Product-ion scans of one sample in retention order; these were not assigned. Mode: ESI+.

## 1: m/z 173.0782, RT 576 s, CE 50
strong (>30%): 69.0351 76.0250 96.6830 145.2690

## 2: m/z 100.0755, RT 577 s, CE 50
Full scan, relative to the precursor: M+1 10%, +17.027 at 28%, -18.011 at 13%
strong (>30%): 100.0754
medium (5-30%): 58.0527

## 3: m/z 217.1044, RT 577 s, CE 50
strong (>30%): 65.0415 72.0807 148.9127 176.9565

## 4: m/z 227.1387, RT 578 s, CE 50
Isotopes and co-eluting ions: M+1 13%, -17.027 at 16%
strong (>30%): 70.0648

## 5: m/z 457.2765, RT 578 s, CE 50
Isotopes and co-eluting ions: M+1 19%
strong (>30%): 228.4174 457.2757
medium (5-30%): 51.7606 83.0013 167.6813 222.1327 299.4439

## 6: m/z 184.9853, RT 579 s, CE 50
strong (>30%): 43.3128 87.6353 91.2071 92.4415 138.3787

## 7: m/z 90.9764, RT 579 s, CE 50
strong (>30%): 41.3263 49.9495 75.1182 75.4545 85.1533

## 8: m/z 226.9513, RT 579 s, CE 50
strong (>30%): 68.0493 83.0223 90.9766 93.0795 121.8448

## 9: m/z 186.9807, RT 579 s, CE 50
strong (>30%): 45.3180 53.9141 62.3220 82.6043 87.9399 95.0138

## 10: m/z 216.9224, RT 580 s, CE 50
strong (>30%): 64.0156 64.0667 72.0808 80.0252

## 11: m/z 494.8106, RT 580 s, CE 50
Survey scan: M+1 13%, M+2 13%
strong (>30%): 228.4233
medium (5-30%): 68.6117 194.6517 324.8434

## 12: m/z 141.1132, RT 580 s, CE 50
strong (>30%): 45.3441 65.0857 65.5820 72.0808

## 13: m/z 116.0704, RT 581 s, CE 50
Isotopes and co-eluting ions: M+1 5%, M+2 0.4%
strong (>30%): 70.0650
medium (5-30%): 116.0705

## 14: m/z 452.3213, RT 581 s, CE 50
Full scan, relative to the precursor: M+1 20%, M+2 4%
strong (>30%): 87.7409 89.0593 101.9930 116.2620 201.1340 228.4199 242.6825 287.6502 344.5422

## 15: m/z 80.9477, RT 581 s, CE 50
strong (>30%): 54.0338 58.9783 60.0470

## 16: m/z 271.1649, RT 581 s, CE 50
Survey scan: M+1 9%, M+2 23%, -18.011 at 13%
strong (>30%): 94.6608 228.4272
medium (5-30%): 70.0654 127.3205 219.9604

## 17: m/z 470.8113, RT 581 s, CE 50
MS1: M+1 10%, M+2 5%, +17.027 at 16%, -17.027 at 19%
strong (>30%): 57.4083 73.0696 99.5953 168.3605 228.4115 284.9856

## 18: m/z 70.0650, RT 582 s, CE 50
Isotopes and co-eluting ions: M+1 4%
strong (>30%): 70.0650
weak (<5%): 59.1166

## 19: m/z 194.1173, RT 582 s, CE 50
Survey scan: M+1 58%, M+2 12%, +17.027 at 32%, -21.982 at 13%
strong (>30%): 135.0439 194.1181
medium (5-30%): 58.0651 107.0491 189.8596

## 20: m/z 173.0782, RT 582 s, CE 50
strong (>30%): 43.0112 70.0652 97.1261 124.1633

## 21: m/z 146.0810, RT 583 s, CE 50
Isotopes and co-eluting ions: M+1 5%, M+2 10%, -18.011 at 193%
strong (>30%): 57.0335 146.0814

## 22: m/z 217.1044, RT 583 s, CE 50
strong (>30%): 63.7333 72.0808 97.9835 169.4404

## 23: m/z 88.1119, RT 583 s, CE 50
strong (>30%): 42.7818 44.6559 46.0650 61.7595 68.2075 70.0651

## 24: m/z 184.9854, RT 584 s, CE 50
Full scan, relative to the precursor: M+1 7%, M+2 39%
strong (>30%): 51.4644 93.9801 103.1110

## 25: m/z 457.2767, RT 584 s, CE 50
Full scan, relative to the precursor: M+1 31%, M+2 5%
strong (>30%): 58.1618 64.9397 228.4033 228.4326 413.3591

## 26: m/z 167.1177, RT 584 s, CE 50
strong (>30%): 70.0397 91.0638 121.0829 139.1222

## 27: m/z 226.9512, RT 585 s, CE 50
strong (>30%): 68.0496 70.0654 90.9585 90.9773 119.0847 123.9554

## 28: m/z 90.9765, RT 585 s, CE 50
strong (>30%): 53.3615 67.3477

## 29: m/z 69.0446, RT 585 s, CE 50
strong (>30%): 69.0445
medium (5-30%): 47.7225 54.7483

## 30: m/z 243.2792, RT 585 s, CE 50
strong (>30%): 84.0808 226.2533 228.4219

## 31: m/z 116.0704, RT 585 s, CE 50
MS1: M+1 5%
strong (>30%): 70.0650
medium (5-30%): 116.0705

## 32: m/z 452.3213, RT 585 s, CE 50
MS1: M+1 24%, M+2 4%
strong (>30%): 228.4178
medium (5-30%): 50.4159 77.9004 78.3755 187.2750

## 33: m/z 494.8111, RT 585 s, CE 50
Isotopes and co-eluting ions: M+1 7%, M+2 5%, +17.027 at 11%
strong (>30%): 56.0463 326.6756 376.9024 413.0757

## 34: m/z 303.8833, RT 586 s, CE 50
strong (>30%): 91.0541
medium (5-30%): 58.0650 212.2377

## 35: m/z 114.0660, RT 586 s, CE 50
strong (>30%): 44.0494 60.0324 114.0658

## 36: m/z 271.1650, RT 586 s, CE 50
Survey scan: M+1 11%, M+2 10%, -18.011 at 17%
strong (>30%): 53.6296 70.0652 228.4107 228.4415
medium (5-30%): 53.8705 125.2189 208.8042

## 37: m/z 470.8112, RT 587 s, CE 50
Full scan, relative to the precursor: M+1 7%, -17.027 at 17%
strong (>30%): 78.1262 84.7915 97.1120 179.4669 181.7425 228.4077
medium (5-30%): 97.5898 105.1299

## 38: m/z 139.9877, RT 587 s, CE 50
strong (>30%): 48.8850 52.8282 57.9350 58.1872 70.0650 107.5380 116.9721
medium (5-30%): 59.3201

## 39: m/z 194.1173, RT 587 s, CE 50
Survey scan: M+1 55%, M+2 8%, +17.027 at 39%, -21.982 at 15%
strong (>30%): 79.2169 107.0487 135.0443 194.1181
medium (5-30%): 62.4187 69.5948 70.7120

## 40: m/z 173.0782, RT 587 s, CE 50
strong (>30%): 40.8089 102.9718

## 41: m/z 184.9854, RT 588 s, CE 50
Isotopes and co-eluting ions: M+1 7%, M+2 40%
strong (>30%): 44.9634 53.4567 56.3571 58.1259 59.4863 65.2591 88.8861 95.1488

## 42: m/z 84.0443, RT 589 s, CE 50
strong (>30%): 56.0494 84.0444

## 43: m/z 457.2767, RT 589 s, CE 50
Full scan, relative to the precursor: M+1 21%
strong (>30%): 53.6944 63.6260 94.7302 141.3623 159.4288 228.4009 228.4306

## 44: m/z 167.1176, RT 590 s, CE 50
strong (>30%): 50.9123 121.0844 136.1016
medium (5-30%): 105.0315 108.1242 116.9774

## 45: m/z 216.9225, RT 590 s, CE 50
strong (>30%): 52.0694 72.0808 80.9482 116.0355 163.1215

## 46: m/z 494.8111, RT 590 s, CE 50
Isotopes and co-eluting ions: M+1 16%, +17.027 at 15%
strong (>30%): 228.4019 228.4337

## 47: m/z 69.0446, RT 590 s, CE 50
strong (>30%): 69.0447
medium (5-30%): 43.1919 63.3542

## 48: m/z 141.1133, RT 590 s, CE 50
strong (>30%): 49.4047 59.3757 88.2053 121.5947

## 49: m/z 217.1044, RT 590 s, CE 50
strong (>30%): 72.0808 180.1032
medium (5-30%): 100.7861 147.9426 159.2462

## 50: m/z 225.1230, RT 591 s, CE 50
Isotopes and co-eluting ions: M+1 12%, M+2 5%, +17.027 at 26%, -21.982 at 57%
strong (>30%): 58.0652 84.0444 86.0962 168.0689 225.1261

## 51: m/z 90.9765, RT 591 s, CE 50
strong (>30%): 45.0088 45.9089 47.0232 49.0626 55.9523 63.9060 63.9596 74.1016 74.9022 76.0274

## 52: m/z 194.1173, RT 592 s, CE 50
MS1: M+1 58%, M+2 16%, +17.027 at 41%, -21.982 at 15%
strong (>30%): 58.0651 107.0491 135.0432
medium (5-30%): 141.8500

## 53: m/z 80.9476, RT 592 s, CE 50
strong (>30%): 54.2436 54.3304

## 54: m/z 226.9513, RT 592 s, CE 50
strong (>30%): 61.2159 69.1997 86.0959 90.7850 90.9777 153.1384 161.6728 198.3766 225.3952

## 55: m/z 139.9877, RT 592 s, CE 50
strong (>30%): 44.1887 44.8324 48.6588 70.0651 83.6110 98.7632 116.9718

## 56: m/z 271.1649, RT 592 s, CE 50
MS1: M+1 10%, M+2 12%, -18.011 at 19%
strong (>30%): 228.4173
medium (5-30%): 51.1473 66.9112 77.6549 100.8453 103.8784 112.4506 228.3918

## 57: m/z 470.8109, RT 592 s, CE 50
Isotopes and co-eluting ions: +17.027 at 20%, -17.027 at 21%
strong (>30%): 123.0563 149.0813 431.3152 444.8650

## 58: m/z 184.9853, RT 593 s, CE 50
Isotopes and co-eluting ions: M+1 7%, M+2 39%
strong (>30%): 49.8805 50.6252 53.4467 68.5393 69.2119 170.0656

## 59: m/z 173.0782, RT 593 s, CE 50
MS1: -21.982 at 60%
strong (>30%): 43.0756 45.6330 55.5977 57.2919 139.1002

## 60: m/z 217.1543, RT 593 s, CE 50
strong (>30%): 57.8994 72.0806 80.9477 87.0306 90.0262 175.0830 178.9429

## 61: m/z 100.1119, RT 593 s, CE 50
strong (>30%): 56.0492

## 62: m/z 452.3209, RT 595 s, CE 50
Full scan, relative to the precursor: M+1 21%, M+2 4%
strong (>30%): 55.8890 76.6189 155.0695 228.4031 228.4280 235.0203 269.8563

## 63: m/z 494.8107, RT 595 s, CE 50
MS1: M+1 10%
strong (>30%): 228.4043 228.4354
medium (5-30%): 61.3150 62.5651 71.4801 73.8244 79.5826 112.2917 164.0281 410.0917

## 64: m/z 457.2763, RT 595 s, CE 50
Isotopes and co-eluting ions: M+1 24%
strong (>30%): 78.7631 88.1187 101.4087 106.4527 146.2255 228.4193 401.1674 457.2784

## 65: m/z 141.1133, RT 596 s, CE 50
strong (>30%): 51.1563 56.9041 72.0807

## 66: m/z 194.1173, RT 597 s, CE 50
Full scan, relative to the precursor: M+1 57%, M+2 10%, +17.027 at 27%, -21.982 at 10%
strong (>30%): 58.0652 107.0491 131.0785 135.0442 194.1180
medium (5-30%): 68.0274 73.0082 79.9485 107.8533 181.2321

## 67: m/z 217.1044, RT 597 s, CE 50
strong (>30%): 70.0649 72.0808 121.8729 124.0067 155.0022 179.1705

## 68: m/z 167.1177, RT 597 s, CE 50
strong (>30%): 40.0981 43.2558 62.5209 62.8564 121.0838 126.5749 145.2264

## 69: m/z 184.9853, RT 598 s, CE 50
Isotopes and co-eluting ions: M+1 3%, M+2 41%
strong (>30%): 45.0146 45.6326 49.9932

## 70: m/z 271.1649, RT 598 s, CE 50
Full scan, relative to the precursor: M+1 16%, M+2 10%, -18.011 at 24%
strong (>30%): 228.4176
medium (5-30%): 69.2604 82.0931 87.8553 151.1120

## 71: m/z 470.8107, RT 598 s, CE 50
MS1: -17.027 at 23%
strong (>30%): 55.3413 60.3199 66.1819 93.6348 117.8646 228.4129 292.3922

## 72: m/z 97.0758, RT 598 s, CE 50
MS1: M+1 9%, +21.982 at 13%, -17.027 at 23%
strong (>30%): 97.0761
medium (5-30%): 51.7494

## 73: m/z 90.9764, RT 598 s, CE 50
strong (>30%): 52.5188 62.3318

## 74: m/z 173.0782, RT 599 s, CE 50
strong (>30%): 45.3983 50.4807 62.3228 76.5440 82.2222 107.6920 127.5794 152.7932 158.0698

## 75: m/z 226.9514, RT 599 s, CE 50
strong (>30%): 70.0648 150.0562 153.1392 173.9194 181.1333

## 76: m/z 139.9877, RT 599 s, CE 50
strong (>30%): 54.0770 57.9347 70.0653 113.8440 116.9721 126.0608

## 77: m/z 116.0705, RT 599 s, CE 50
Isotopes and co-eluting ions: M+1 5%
strong (>30%): 70.0650
medium (5-30%): 116.0705

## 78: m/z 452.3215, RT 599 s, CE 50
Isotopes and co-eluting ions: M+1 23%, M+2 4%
strong (>30%): 228.4063
medium (5-30%): 51.2269 56.5600 67.5919 78.6141 89.0601 113.2200 114.4406 228.4368 450.4945

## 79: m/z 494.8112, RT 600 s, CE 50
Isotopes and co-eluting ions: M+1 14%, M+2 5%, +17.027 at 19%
strong (>30%): 56.0249 88.9733 91.0328 128.1504 132.9034 301.2525

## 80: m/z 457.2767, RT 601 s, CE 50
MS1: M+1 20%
strong (>30%): 66.0557 253.2943 380.0328 400.9259

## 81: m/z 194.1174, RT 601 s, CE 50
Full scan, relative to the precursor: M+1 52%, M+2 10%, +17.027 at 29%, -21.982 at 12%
strong (>30%): 58.0650 135.0438
medium (5-30%): 58.7373 61.5160 62.1245 99.8067 100.4797 100.6140 194.1182

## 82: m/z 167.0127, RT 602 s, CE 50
strong (>30%): 121.0843 140.6715

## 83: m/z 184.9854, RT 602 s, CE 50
strong (>30%): 55.4634 97.0690 181.1878

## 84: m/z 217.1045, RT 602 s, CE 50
strong (>30%): 49.0191 53.4003 69.6843 72.0806 102.1979

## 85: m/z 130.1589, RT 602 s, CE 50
strong (>30%): 84.0444 84.0806
medium (5-30%): 130.1593

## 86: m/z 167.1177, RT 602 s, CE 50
strong (>30%): 40.6442 49.7431 55.1011 67.2358 120.1887 121.0848

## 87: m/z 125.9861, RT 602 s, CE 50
strong (>30%): 42.3667 43.2368 55.4756 55.5731 83.1989 98.1496 99.3372 108.8120

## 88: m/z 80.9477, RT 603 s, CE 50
strong (>30%): 42.0537 45.9370 45.9733 46.9690 54.0338 58.0036 58.0208 60.9774

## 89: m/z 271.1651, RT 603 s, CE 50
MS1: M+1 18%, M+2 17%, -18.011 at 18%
strong (>30%): 50.2103 55.7239 72.5532 82.2415 87.2581 228.4288 263.2296

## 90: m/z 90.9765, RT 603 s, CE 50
strong (>30%): 50.0242

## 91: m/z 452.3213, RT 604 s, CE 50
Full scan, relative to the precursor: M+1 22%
strong (>30%): 89.0593 91.6010 155.0700 228.4233

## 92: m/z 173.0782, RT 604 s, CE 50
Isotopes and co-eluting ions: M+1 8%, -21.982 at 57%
strong (>30%): 42.6460 47.3015 54.0173 75.6162

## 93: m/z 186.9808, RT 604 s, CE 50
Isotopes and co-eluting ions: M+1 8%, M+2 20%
strong (>30%): 70.0651 70.3196 84.6784 125.1571 174.9808 181.5044

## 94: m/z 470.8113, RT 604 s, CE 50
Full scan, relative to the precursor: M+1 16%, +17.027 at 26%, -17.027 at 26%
strong (>30%): 53.6627 105.7290 121.4688 122.2731 228.4253 298.8983

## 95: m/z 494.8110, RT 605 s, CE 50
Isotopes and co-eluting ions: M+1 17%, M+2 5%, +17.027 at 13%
strong (>30%): 228.4243
medium (5-30%): 72.9536 78.2562 430.3708

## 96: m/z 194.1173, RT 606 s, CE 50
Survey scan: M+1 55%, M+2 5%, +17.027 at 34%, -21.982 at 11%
strong (>30%): 58.0650 107.0491 135.0436 194.1181

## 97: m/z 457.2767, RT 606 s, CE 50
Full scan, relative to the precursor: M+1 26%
strong (>30%): 228.4175 457.2794
medium (5-30%): 63.4593 84.4964 88.4115 147.1426

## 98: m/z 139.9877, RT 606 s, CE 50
strong (>30%): 50.6678 57.9348 68.2899 70.0653 116.9714

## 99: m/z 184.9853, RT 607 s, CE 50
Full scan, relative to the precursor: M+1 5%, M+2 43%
strong (>30%): 42.6063 45.9097 50.9882 62.3573 63.8739 65.4409 69.5000 93.2384 108.1723 146.3908

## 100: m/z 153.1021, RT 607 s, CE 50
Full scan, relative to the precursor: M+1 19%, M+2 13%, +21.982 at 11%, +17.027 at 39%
strong (>30%): 53.3246 68.7661 75.5530 87.6715 100.6819 131.3182 153.1006

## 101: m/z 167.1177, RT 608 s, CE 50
strong (>30%): 42.1958 53.6207 121.0841 130.4646 139.1215
medium (5-30%): 42.9963

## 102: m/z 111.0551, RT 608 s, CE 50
strong (>30%): 45.7678 47.3085 52.8543 56.5130 111.0552

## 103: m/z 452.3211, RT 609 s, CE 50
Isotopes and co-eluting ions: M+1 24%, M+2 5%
strong (>30%): 52.0890 52.1827 62.1209 70.9942 106.7542 167.3028 182.9997 191.3794 228.4037 228.4291

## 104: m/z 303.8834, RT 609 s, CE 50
strong (>30%): 58.0650 91.0541
medium (5-30%): 212.2376
weak (<5%): 82.9011

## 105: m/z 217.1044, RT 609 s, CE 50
strong (>30%): 48.6820 68.6778 72.0807 101.0130 141.2522
medium (5-30%): 58.9974 97.2818 147.2584

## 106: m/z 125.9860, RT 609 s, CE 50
strong (>30%): 41.6490 42.8719 43.6484 59.6356

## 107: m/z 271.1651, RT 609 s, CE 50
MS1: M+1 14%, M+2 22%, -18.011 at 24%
strong (>30%): 112.0764 199.1495 229.9926 241.8609

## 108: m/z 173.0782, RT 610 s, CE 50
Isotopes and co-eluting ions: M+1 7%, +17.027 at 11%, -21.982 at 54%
strong (>30%): 49.0677 74.2407 107.6194 160.5883

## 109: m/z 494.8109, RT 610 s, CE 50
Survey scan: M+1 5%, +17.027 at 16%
strong (>30%): 78.9732 80.0148 173.1267 177.9157 259.2206

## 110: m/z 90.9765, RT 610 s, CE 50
strong (>30%): 41.8072 43.1157 44.4232 69.0125 77.0108

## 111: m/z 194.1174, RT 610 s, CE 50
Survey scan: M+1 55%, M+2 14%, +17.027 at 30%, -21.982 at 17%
strong (>30%): 58.0652 94.0296 135.0444
medium (5-30%): 49.5681 60.1626 154.3401

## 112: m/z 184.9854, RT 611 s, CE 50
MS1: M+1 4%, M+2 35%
strong (>30%): 46.3906 64.9671 69.3967 76.8496 76.8551 93.6619 160.5408

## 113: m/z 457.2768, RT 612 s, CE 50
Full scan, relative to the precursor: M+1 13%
strong (>30%): 51.2930 95.0886 95.3526 107.6156 107.6483 224.5448 228.4063 228.4295 282.0173 457.2792

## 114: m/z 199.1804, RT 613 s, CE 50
strong (>30%): 50.2783 74.0965 97.4337 98.5713 136.7315 168.7484 176.2415

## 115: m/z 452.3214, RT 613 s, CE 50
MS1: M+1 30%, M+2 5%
strong (>30%): 83.2230 89.0598 117.2115 155.0698 182.5120 228.4106 372.8187

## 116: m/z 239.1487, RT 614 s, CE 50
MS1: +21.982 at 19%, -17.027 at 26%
strong (>30%): 228.4061 228.4359
medium (5-30%): 50.2821

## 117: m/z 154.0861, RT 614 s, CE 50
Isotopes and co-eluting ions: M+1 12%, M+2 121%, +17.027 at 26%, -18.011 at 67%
strong (>30%): 100.8675 154.0858

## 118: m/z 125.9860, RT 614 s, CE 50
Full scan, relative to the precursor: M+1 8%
strong (>30%): 42.9834 43.0663 44.3875 59.6404 60.3207 64.1626 66.7287 67.5118 74.5029

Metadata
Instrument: Thermo Orbitrap Exploris 240
Sample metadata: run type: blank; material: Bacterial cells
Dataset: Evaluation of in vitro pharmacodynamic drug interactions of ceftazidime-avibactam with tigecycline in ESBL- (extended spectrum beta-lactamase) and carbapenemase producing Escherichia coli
